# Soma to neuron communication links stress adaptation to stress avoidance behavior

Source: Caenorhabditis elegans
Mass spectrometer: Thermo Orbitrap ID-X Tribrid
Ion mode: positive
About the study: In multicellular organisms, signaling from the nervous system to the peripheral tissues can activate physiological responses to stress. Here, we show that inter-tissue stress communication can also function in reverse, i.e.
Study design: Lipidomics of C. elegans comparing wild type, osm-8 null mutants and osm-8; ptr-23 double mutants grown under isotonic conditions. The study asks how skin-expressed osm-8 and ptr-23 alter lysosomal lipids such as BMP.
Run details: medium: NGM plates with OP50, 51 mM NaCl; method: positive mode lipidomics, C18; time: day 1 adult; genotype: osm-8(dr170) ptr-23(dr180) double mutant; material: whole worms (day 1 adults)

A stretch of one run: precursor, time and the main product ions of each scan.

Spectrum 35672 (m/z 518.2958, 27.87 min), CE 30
87.879 = 638; 88.112 = 1000; 115.027 = 598; 367.351 = 573

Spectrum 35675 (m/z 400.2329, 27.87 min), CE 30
88.112 = 1000; 95.084 = 300; 102.127 = 480; 276.955 = 287

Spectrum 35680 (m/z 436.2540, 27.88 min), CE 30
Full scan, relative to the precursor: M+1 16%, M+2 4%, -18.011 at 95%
74.096 = 724; 97.064 = 671; 99.044 = 1000; 112.905 = 507; 409.351 = 512

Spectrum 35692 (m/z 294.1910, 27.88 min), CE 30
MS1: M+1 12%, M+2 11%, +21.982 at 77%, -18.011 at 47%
86.791 = 763; 91.560 = 661; 101.060 = 1000; 134.528 = 729; 146.295 = 708; 196.442 = 749

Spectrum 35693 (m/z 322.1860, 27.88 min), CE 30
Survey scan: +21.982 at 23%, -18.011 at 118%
80.076 = 1000; 149.122 = 628; 157.123 = 647; 192.362 = 729; 269.638 = 785

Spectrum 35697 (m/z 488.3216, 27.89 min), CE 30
59.061 = 901; 71.159 = 768; 88.112 = 1000; 97.065 = 773

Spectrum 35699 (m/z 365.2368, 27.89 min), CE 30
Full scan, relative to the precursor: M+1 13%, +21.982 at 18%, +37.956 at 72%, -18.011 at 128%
59.060 = 1000; 62.619 = 684; 137.582 = 776

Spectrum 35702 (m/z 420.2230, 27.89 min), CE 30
71.893 = 573; 88.112 = 915; 99.044 = 1000; 261.906 = 611

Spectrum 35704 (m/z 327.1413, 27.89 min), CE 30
53.183 = 797; 56.516 = 649; 57.667 = 1000; 126.809 = 878; 269.011 = 886; 297.288 = 839; 313.005 = 825

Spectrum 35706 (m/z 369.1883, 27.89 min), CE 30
64.957 = 817; 123.080 = 1000; 141.890 = 871; 149.009 = 871; 157.975 = 841

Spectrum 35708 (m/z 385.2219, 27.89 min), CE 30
54.893 = 457; 88.112 = 1000; 100.991 = 483; 109.065 = 588; 123.041 = 818; 241.242 = 503; 354.816 = 591; 368.180 = 459

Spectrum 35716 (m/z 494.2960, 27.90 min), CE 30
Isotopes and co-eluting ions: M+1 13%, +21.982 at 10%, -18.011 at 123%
96.894 = 674; 99.044 = 1000; 216.146 = 763; 280.946 = 801

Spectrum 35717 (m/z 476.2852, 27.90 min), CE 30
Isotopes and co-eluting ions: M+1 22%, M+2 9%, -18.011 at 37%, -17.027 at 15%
74.097 = 973; 88.112 = 1000; 99.977 = 543; 102.128 = 585; 103.055 = 686

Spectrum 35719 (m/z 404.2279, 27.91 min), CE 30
73.195 = 352; 73.366 = 304; 74.096 = 340; 88.112 = 1000; 93.730 = 280; 99.044 = 355; 150.286 = 292; 294.387 = 349

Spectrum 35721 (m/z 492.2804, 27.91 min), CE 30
88.112 = 1000; 113.059 = 694; 120.123 = 541; 123.081 = 831; 357.390 = 535; 475.180 = 542

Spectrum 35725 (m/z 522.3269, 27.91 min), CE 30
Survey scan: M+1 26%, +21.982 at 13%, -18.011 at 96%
78.082 = 642; 88.112 = 1000; 97.064 = 877; 100.400 = 624; 232.626 = 718

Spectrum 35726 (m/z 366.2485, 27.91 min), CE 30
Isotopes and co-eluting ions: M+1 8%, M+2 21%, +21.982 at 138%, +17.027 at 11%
50.718 = 787; 66.861 = 861; 77.591 = 811; 90.371 = 781; 122.201 = 821; 133.742 = 1000; 238.464 = 905; 253.971 = 850

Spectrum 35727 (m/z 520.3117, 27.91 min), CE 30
81.251 = 731; 88.112 = 1000; 96.541 = 836; 123.080 = 814; 182.088 = 796

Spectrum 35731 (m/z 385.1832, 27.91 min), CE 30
88.112 = 979; 97.065 = 1000; 137.058 = 828

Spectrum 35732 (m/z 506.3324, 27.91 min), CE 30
56.487 = 294; 88.112 = 1000; 88.154 = 317; 97.064 = 392; 99.044 = 402; 121.726 = 322

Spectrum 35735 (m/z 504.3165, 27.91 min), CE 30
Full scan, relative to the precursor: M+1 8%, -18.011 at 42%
59.060 = 510; 74.665 = 321; 75.390 = 327; 79.345 = 306; 88.112 = 1000; 97.065 = 390

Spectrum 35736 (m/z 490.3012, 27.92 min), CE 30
88.112 = 1000; 91.353 = 295; 123.080 = 477

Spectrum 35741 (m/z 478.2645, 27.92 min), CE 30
59.060 = 641; 76.081 = 588; 88.112 = 865; 97.065 = 1000; 113.059 = 821; 115.076 = 628; 443.185 = 698

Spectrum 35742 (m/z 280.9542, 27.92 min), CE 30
104.992 = 1000; 160.128 = 162; 193.184 = 159

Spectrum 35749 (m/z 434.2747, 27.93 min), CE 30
74.096 = 796; 88.112 = 1000; 123.081 = 681; 322.377 = 614

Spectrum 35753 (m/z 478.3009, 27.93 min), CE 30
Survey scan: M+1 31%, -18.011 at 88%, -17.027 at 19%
59.060 = 756; 73.911 = 794; 109.064 = 1000; 115.075 = 801; 156.806 = 839; 247.880 = 819; 312.749 = 786

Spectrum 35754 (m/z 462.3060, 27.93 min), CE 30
55.787 = 346; 85.235 = 443; 88.112 = 1000; 97.065 = 600; 169.085 = 447; 214.561 = 405

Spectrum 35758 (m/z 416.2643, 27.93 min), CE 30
68.016 = 313; 70.974 = 367; 74.096 = 349; 88.112 = 1000; 210.026 = 338; 216.800 = 364; 287.751 = 336

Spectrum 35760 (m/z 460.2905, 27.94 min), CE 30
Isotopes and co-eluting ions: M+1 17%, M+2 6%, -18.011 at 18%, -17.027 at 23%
88.112 = 1000; 102.128 = 762; 104.992 = 528; 119.086 = 655

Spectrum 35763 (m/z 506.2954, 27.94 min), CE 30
84.905 = 383; 88.112 = 1000; 97.065 = 635; 137.968 = 433; 157.087 = 403; 295.194 = 383; 412.227 = 383

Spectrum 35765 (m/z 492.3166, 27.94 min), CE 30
74.096 = 739; 97.065 = 1000; 99.044 = 695; 101.060 = 706; 105.123 = 645; 278.957 = 775; 454.677 = 874

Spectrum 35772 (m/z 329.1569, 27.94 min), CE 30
64.787 = 630; 90.921 = 544; 109.590 = 509; 150.595 = 512; 239.529 = 563; 255.123 = 554; 316.567 = 648; 329.156 = 1000

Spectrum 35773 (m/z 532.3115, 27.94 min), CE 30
88.112 = 1000; 92.858 = 470; 182.152 = 390; 269.083 = 435; 509.792 = 459

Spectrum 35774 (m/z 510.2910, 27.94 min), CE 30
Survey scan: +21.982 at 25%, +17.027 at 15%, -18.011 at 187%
95.103 = 834; 132.850 = 1000; 230.243 = 831; 370.934 = 795; 428.432 = 921

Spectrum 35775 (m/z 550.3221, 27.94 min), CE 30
69.559 = 803; 82.575 = 982; 84.468 = 1000; 116.244 = 859; 154.289 = 787; 176.807 = 832; 194.067 = 973; 426.821 = 874

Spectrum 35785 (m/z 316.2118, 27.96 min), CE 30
111.044 = 890; 113.060 = 883; 181.123 = 633; 248.246 = 601; 316.208 = 1000

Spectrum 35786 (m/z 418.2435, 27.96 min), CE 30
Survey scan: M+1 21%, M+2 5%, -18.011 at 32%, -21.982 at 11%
54.031 = 383; 59.060 = 565; 74.096 = 650; 88.112 = 1000; 97.065 = 535

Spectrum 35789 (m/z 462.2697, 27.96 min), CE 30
59.060 = 525; 83.896 = 456; 88.112 = 1000; 97.064 = 620; 99.044 = 690; 102.128 = 643; 238.890 = 469; 379.802 = 458

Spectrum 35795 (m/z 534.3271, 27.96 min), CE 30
75.039 = 800; 81.892 = 820; 123.081 = 1000; 253.748 = 859

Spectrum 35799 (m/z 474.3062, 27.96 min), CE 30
88.112 = 1000; 193.163 = 519; 208.073 = 487; 401.001 = 543
